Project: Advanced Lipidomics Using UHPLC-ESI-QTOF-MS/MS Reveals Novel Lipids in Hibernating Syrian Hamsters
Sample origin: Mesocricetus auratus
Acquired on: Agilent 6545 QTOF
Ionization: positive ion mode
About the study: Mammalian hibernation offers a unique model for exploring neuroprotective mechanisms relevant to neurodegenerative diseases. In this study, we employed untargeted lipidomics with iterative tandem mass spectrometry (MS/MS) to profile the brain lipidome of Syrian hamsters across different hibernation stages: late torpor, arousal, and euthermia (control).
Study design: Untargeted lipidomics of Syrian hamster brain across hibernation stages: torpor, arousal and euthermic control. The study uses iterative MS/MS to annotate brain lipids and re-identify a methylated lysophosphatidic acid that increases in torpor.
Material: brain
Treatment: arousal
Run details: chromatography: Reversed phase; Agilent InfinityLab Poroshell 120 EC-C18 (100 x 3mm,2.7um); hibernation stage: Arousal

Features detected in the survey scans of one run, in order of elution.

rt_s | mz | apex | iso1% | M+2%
594 | 914.585 | 2.3e3 | 59 | -
594 | 568.334 | 9.0e2 | - | -
594 | 254.138 | 8.4e2 | - | -
594 | 917.564 | 8.0e2 | 66 | -
594 | 538.539 | 5.7e2 | - | -
595 | 135.044 | 7.5e2 | - | -
595 | 874.570 | 7.3e2 | - | -
595 | 258.181 | 6.0e2 | - | -
595 | 186.994 | 5.1e2 | - | -
596 | 817.573 | 2.4e3 | - | -
596 | 316.234 | 8.7e2 | - | -
596 | 400.292 | 6.3e2 | - | -
596 | 758.612 | 9.1e2 | 63 | -
596 | 210.196 | 5.5e2 | - | -
596 | 854.630 | 4.8e2 | - | -
597 | 595.588 | 3.7e3 | - | -
597 | 726.542 | 3.5e3 | 54 | 19
597 | 537.535 | 1.2e3 | - | -
597 | 772.525 | 1.2e3 | - | -
597 | 794.506 | 7.2e2 | - | -
597 | 740.604 | 6.1e2 | - | -
597 | 252.159 | 5.9e2 | - | -
597 | 211.143 | 5.2e2 | - | -
598 | 780.596 | 1.6e3 | 51 | -
598 | 466.369 | 5.8e2 | - | -
598 | 770.507 | 5.1e2 | - | -
601 | 550.628 | 3.5e3 | 44 | 13
601 | 538.398 | 3.4e3 | 31 | -
601 | 596.591 | 1.6e3 | 27 | -
601 | 858.597 | 9.8e2 | 54 | -
601 | 149.100 | 5.8e2 | - | -
601 | 300.289 | 5.4e2 | - | -
602 | 539.514 | 6.1e2 | - | -
603 | 230.957 | 7.7e2 | - | -
603 | 477.310 | 5.8e2 | - | -
603 | 409.372 | 5.0e2 | - | -
603 | 385.178 | 5.0e2 | - | -
604 | 830.506 | 1.2e3 | - | -
604 | 122.054 | 6.4e2 | - | -
604 | 886.509 | 6.0e2 | - | -
604 | 772.620 | 5.8e2 | - | -
604 | 228.984 | 5.5e2 | - | -
605 | 976.465 | 1.5e3 | 45 | 26
605 | 558.430 | 9.1e2 | - | -
605 | 102.092 | 7.9e2 | - | -
605 | 364.341 | 6.6e2 | - | -
605 | 100.113 | 5.2e2 | - | -
606 | 870.520 | 1.8e3 | 52 | -
606 | 553.369 | 1.0e3 | - | -
606 | 896.520 | 8.4e2 | - | -
606 | 684.201 | 6.2e2 | - | -
606 | 839.624 | 5.7e2 | - | -
607 | 794.608 | 7.5e2 | - | -
607 | 250.143 | 6.9e2 | - | -
607 | 873.494 | 5.6e2 | - | -
607 | 144.927 | 5.3e2 | - | -
607 | 358.367 | 5.1e2 | - | -
607 | 685.203 | 5.0e2 | - | -
607 | 603.530 | 5.0e2 | - | -
608 | 831.508 | 6.2e2 | - | -
608 | 1534.081 | 6.0e2 | 83 | -
608 | 103.955 | 5.9e2 | - | -
608 | 778.650 | 5.8e2 | - | -
608 | 1008.510 | 4.8e2 | - | -
609 | 894.669 | 3.5e3 | 58 | 21
609 | 400.345 | 6.3e2 | - | -
609 | 559.431 | 6.1e2 | - | -
609 | 535.442 | 5.0e2 | - | -
610 | 738.543 | 3.1e3 | 45 | 16
610 | 1512.097 | 1.2e3 | 89 | 44
610 | 806.641 | 1.0e3 | 57 | -
610 | 737.547 | 7.8e2 | - | -
610 | 828.505 | 7.8e2 | 52 | -
610 | 553.536 | 6.5e2 | - | -
610 | 782.508 | 6.2e2 | - | -
610 | 911.513 | 5.9e2 | - | -
610 | 192.138 | 5.5e2 | - | -
610 | 698.617 | 4.9e2 | - | -
611 | 894.520 | 3.3e3 | 57 | -
611 | 755.609 | 1.9e3 | 55 | 22
611 | 1536.096 | 1.6e3 | 89 | 53
611 | 714.543 | 1.3e3 | 53 | -
611 | 574.512 | 1.2e3 | 44 | -
611 | 777.647 | 1.2e3 | - | -
611 | 552.535 | 1.0e3 | - | -
611 | 773.624 | 9.7e2 | - | -
611 | 1082.466 | 8.2e2 | 57 | -
611 | 1558.079 | 7.7e2 | 82 | -
611 | 992.516 | 7.5e2 | - | -
611 | 627.533 | 7.3e2 | - | -
611 | 870.477 | 7.0e2 | - | -
611 | 1580.059 | 6.2e2 | 102 | -
611 | 729.525 | 6.0e2 | - | -
611 | 273.184 | 6.0e2 | - | -
611 | 699.563 | 5.9e2 | - | -
611 | 976.521 | 5.8e2 | - | -
611 | 485.440 | 5.4e2 | - | -
611 | 979.499 | 5.3e2 | - | -
612 | 423.336 | 4.1e3 | 28 | -
612 | 457.321 | 3.4e3 | 38 | 13
612 | 1000.464 | 2.4e3 | 58 | 22
612 | 437.352 | 1.7e3 | - | -
612 | 834.607 | 1.6e3 | - | -
612 | 798.540 | 1.6e3 | 58 | -
612 | 415.274 | 1.4e3 | 32 | -
612 | 852.510 | 1.3e3 | 52 | -
612 | 599.460 | 1.2e3 | - | -
612 | 920.514 | 1.2e3 | 50 | -
612 | 806.508 | 1.1e3 | 52 | -
612 | 760.527 | 7.4e2 | 68 | -
612 | 383.269 | 6.7e2 | - | -
612 | 427.387 | 5.8e2 | - | -
612 | 471.324 | 5.7e2 | - | -
612 | 629.502 | 5.3e2 | - | -
612 | 628.535 | 5.1e2 | - | -
612 | 934.509 | 5.0e2 | - | -
613 | 854.506 | 2.0e3 | 55 | -
613 | 910.509 | 1.1e3 | - | -
613 | 605.454 | 9.1e2 | - | -
613 | 515.346 | 7.4e2 | - | -
613 | 797.595 | 6.1e2 | - | -
614 | 792.670 | 2.5e3 | 49 | -
614 | 784.665 | 1.3e3 | 52 | -
614 | 401.347 | 1.0e3 | - | -
614 | 897.497 | 9.6e2 | 80 | -
614 | 178.124 | 8.6e2 | - | -
614 | 1016.604 | 7.2e2 | - | -
614 | 132.102 | 6.6e2 | - | -
614 | 371.228 | 5.8e2 | - | -
614 | 932.472 | 5.3e2 | - | -
614 | 659.514 | 5.3e2 | - | -
614 | 534.525 | 5.3e2 | - | -
615 | 890.638 | 2.7e3 | 57 | 23
615 | 204.123 | 6.6e2 | - | -
615 | 559.377 | 6.1e2 | - | -
615 | 190.126 | 5.7e2 | - | -
616 | 934.602 | 2.9e3 | 54 | 26
616 | 820.522 | 6.1e2 | - | -
616 | 122.054 | 6.0e2 | - | -
617 | 730.619 | 3.7e3 | 47 | 16
617 | 774.541 | 2.2e3 | 43 | -
617 | 287.207 | 9.7e2 | - | -
617 | 286.232 | 7.6e2 | - | -
617 | 252.123 | 5.8e2 | - | -
618 | 746.624 | 1.6e3 | 26 | -
619 | 796.522 | 8.8e2 | - | -
620 | 238.093 | 8.4e2 | - | -
621 | 813.619 | 3.3e3 | 35 | -
621 | 745.621 | 2.9e3 | - | -
621 | 100.112 | 6.4e2 | - | -
621 | 777.612 | 5.0e2 | - | -
622 | 616.465 | 6.3e2 | - | -
622 | 765.566 | 4.8e2 | - | -
623 | 624.603 | 7.9e2 | - | -
623 | 797.526 | 5.4e2 | - | -
623 | 333.299 | 5.2e2 | - | -
625 | 226.134 | 7.9e2 | - | -
626 | 479.405 | 5.1e2 | - | -
627 | 106.966 | 1.6e3 | - | -
627 | 202.962 | 7.8e2 | - | -
627 | 103.955 | 5.6e2 | - | -
627 | 116.107 | 5.0e2 | - | -
628 | 186.912 | 5.3e2 | - | -
629 | 190.942 | 2.3e3 | - | -
629 | 714.587 | 7.1e2 | 64 | -
630 | 198.993 | 1.0e3 | - | -
630 | 309.227 | 8.0e2 | - | -
630 | 824.615 | 6.7e2 | - | -
630 | 227.024 | 5.9e2 | - | -
630 | 842.588 | 5.2e2 | - | -
630 | 120.983 | 4.9e2 | - | -
631 | 164.924 | 9.6e2 | - | -
631 | 301.222 | 5.0e2 | - | -
632 | 176.139 | 8.9e2 | - | -
632 | 157.140 | 5.6e2 | - | -
633 | 818.603 | 7.6e2 | 55 | -
633 | 202.180 | 5.2e2 | - | -
634 | 178.125 | 9.8e2 | - | -
634 | 832.635 | 8.2e2 | - | -
634 | 137.108 | 5.2e2 | - | -
635 | 170.998 | 6.7e2 | - | -
635 | 166.086 | 5.5e2 | - | -
636 | 926.597 | 1.3e3 | 54 | 23
636 | 804.683 | 9.0e2 | - | -
636 | 313.273 | 5.9e2 | - | -
637 | 824.658 | 1.8e3 | 63 | 19
637 | 498.400 | 5.5e2 | - | -
637 | 269.035 | 5.2e2 | - | -
638 | 848.617 | 8.2e2 | - | -
638 | 325.228 | 6.8e2 | - | -
638 | 367.270 | 6.4e2 | - | -
638 | 228.984 | 6.4e2 | - | -
638 | 742.618 | 6.3e2 | 63 | -
638 | 248.898 | 4.9e2 | - | -
639 | 803.679 | 2.5e3 | - | -
639 | 810.644 | 4.9e2 | - | -
640 | 828.692 | 1.9e3 | 54 | -
640 | 850.673 | 9.2e2 | 69 | -
640 | 148.954 | 9.1e2 | - | -
640 | 130.086 | 6.8e2 | - | -
